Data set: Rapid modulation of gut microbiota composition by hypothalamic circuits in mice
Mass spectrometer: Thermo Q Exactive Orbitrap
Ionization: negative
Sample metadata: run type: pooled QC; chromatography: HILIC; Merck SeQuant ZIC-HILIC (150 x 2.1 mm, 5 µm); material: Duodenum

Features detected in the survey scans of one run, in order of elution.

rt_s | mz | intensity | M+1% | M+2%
1720 | 126.8822 | 1.6e5 | - | -
1720 | 232.9319 | 8.0e4 | - | -
1720 | 61.9899 | 6.8e4 | - | -
1720 | 238.8585 | 6.4e4 | - | -
1720 | 235.8645 | 6.4e4 | - | -
1720 | 154.9294 | 6.0e4 | - | -
1720 | 190.8556 | 4.2e4 | - | -
1720 | 282.8411 | 3.5e4 | - | -
1720 | 399.2754 | 3.1e4 | - | -
1720 | 233.9303 | 3.1e4 | - | -
1720 | 183.8493 | 3.0e4 | - | -
1720 | 182.0103 | 2.7e4 | - | -
1723 | 136.9110 | 1.2e5 | - | -
1723 | 154.9972 | 4.1e4 | - | -
1726 | 109.0420 | 3.1e5 | - | -
1726 | 136.0528 | 2.5e5 | - | -
1726 | 145.0525 | 1.9e5 | - | -
1726 | 187.8722 | 1.1e5 | - | -
1726 | 134.0373 | 9.5e4 | - | -
1726 | 164.0477 | 8.8e4 | - | -
1726 | 157.0520 | 6.6e4 | - | -
1726 | 129.0319 | 4.1e4 | - | -
1726 | 224.8277 | 3.7e4 | - | -
1726 | 212.9798 | 3.1e4 | - | -
1729 | 90.9811 | 2.8e5 | - | -
1729 | 187.8551 | 7.5e4 | - | -
1729 | 182.9226 | 6.9e4 | - | -
1729 | 145.8633 | 6.1e4 | - | -
1729 | 162.8331 | 5.9e4 | - | -
1729 | 217.8779 | 4.7e4 | - | -
1729 | 195.0518 | 3.7e4 | - | -
1729 | 154.8818 | 3.2e4 | - | -
1733 | 146.9606 | 6.1e4 | - | -
1733 | 113.0258 | 3.7e4 | - | -
1733 | 164.9059 | 2.2e4 | - | -
1736 | 92.0351 | 4.1e4 | - | -
1739 | 128.8793 | 1.0e5 | - | -
1739 | 160.8981 | 3.7e4 | - | -
1739 | 299.9189 | 3.7e4 | - | -
1739 | 215.8763 | 3.1e4 | - | -
